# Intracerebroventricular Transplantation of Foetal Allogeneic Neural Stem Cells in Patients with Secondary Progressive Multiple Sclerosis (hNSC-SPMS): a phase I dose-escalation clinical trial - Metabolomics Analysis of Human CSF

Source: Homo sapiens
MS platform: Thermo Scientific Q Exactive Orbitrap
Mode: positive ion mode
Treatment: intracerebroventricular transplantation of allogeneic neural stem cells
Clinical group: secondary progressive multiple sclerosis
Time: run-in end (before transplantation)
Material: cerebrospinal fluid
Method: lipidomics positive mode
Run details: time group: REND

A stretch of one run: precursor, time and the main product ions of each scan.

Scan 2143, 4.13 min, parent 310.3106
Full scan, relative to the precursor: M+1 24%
133.853 [965]
138.106 [950]
243.861 [992]
310.307 [999]

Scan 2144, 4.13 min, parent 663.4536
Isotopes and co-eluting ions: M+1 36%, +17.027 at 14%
74.299 [686]
82.894 [658]
136.369 [999]
164.349 [908]
168.610 [814]
224.660 [799]
258.733 [753]
597.715 [901]

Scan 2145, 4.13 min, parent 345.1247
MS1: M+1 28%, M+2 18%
70.928 [159]
115.103 [167]
235.910 [194]
261.031 [999]
284.294 [230]
285.299 [799]
293.214 [178]

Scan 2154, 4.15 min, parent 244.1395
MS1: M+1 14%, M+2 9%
85.946 [43]
101.009 [76]
119.019 [999]
137.029 [692]
142.035 [662]
160.046 [299]
161.040 [95]
161.066 [693]
179.076 [687]
184.082 [70]
202.091 [59]

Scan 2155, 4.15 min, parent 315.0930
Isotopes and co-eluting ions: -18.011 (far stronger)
53.682 [752]
58.728 [719]
65.956 [790]
96.502 [890]
104.501 [890]
185.958 [999]
225.043 [941]

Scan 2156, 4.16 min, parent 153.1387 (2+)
51.214 [8]
62.655 [8]
67.119 [9]
74.070 [8]
77.797 [9]
106.620 [9]
123.060 [9]
124.100 [36]
135.080 [10]
153.139 [999]

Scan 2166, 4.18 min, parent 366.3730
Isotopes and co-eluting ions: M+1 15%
50.664 [683]
58.369 [761]
69.431 [749]
95.672 [785]
163.509 [915]
215.145 [999]

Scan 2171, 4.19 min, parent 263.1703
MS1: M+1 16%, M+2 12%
101.009 [69]
101.950 [52]
119.019 [993]
132.138 [47]
137.030 [581]
160.046 [86]
161.039 [327]
161.066 [999]
178.056 [38]
179.050 [208]
179.076 [759]
203.113 [60]

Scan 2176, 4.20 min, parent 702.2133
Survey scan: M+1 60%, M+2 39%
61.994 [856]
91.058 [877]
240.729 [946]
347.872 [915]
355.074 [999]
356.927 [946]
533.579 [953]
536.733 [922]

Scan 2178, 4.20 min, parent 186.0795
55.038 [305]
97.887 [374]
99.917 [353]
121.017 [999]
139.028 [518]

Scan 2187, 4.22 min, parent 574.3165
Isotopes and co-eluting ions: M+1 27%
97.103 [856]
111.985 [885]
248.004 [891]
255.049 [941]
354.865 [888]
426.203 [999]
524.199 [940]

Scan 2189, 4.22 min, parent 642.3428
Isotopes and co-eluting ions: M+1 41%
54.539 [695]
106.595 [737]
107.941 [679]
110.079 [718]
191.106 [999]

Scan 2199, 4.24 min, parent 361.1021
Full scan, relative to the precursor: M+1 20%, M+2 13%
56.088 [383]
222.239 [531]
265.019 [654]
277.006 [999]
328.696 [566]

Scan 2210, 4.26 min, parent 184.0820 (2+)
51.282 [29]
53.938 [38]
54.483 [29]
86.097 [49]
90.504 [35]
100.113 [37]
101.009 [66]
119.019 [999]
137.030 [625]
141.984 [40]
142.035 [488]
160.045 [125]
161.041 [53]
161.066 [111]
179.052 [56]
179.077 [111]

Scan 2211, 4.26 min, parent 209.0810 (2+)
107.050 [63]
135.080 [999]
149.023 [233]
167.055 [107]

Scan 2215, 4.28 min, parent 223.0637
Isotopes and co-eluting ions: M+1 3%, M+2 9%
147.921 [206]
182.158 [190]
187.026 [241]
207.033 [257]
223.064 [999]

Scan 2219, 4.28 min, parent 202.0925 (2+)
59.207 [40]
60.751 [37]
61.742 [45]
87.334 [40]
102.092 [76]
119.019 [83]
142.035 [293]
160.045 [999]
178.056 [780]

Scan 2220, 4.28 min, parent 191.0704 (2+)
107.049 [39]
135.081 [262]
149.023 [999]
167.055 [98]
169.035 [28]
185.066 [20]

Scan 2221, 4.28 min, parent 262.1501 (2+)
101.330 [24]
118.035 [25]
130.561 [28]
142.035 [125]
149.024 [39]
150.027 [26]
160.045 [999]
167.605 [24]
178.056 [558]
223.661 [24]
272.944 [23]

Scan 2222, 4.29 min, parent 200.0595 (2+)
56.853 [71]
57.401 [82]
80.172 [92]
80.533 [72]
88.472 [81]
98.976 [892]
114.983 [208]
116.107 [205]
116.986 [943]
132.994 [205]
134.997 [973]
153.007 [231]
153.968 [222]
158.973 [264]
176.983 [999]
194.995 [100]
196.703 [106]

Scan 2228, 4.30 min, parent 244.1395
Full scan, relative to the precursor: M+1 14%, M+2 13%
97.895 [35]
101.009 [125]
119.019 [999]
137.030 [504]
142.035 [564]
160.045 [248]
161.043 [55]
161.066 [763]
179.052 [42]
179.076 [706]
184.081 [48]

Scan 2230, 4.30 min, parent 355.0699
83.016 [140]
83.980 [143]
91.058 [999]
132.825 [139]
179.095 [138]
284.236 [144]
285.010 [545]
355.073 [195]

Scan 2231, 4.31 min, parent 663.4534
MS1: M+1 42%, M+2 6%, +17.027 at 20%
53.931 [692]
107.935 [771]
226.746 [839]
244.833 [736]
495.263 [999]
531.119 [872]

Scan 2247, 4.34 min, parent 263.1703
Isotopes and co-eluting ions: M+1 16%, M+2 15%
69.922 [27]
70.944 [21]
83.018 [22]
95.086 [25]
101.009 [56]
119.019 [999]
119.960 [24]
137.030 [623]
143.056 [33]
160.046 [70]
161.040 [347]
161.066 [973]
163.911 [25]
178.056 [47]
179.052 [178]
179.076 [799]
203.113 [44]
221.124 [41]

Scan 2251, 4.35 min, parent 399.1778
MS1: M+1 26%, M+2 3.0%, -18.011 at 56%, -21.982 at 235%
55.617 [427]
66.785 [465]
71.006 [482]
100.220 [534]
128.521 [608]
399.176 [999]

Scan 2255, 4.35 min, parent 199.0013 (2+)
61.117 [80]
74.184 [81]
99.055 [97]
113.549 [89]
116.972 [482]
129.996 [148]
131.995 [274]
133.040 [87]
152.970 [107]
175.985 [999]
176.000 [154]

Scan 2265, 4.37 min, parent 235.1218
69.962 [325]
93.107 [407]
97.938 [375]
118.123 [999]
192.961 [439]
216.920 [407]

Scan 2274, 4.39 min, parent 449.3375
54.503 [660]
57.887 [750]
59.061 [999]
63.304 [776]
75.233 [809]
92.338 [763]
112.650 [987]
146.420 [971]
170.367 [834]
254.214 [866]

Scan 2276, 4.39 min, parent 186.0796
121.017 [894]
139.027 [999]
144.032 [855]
162.043 [466]

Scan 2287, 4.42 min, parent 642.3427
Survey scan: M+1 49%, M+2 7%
63.981 [611]
135.081 [769]
606.470 [762]
613.596 [999]
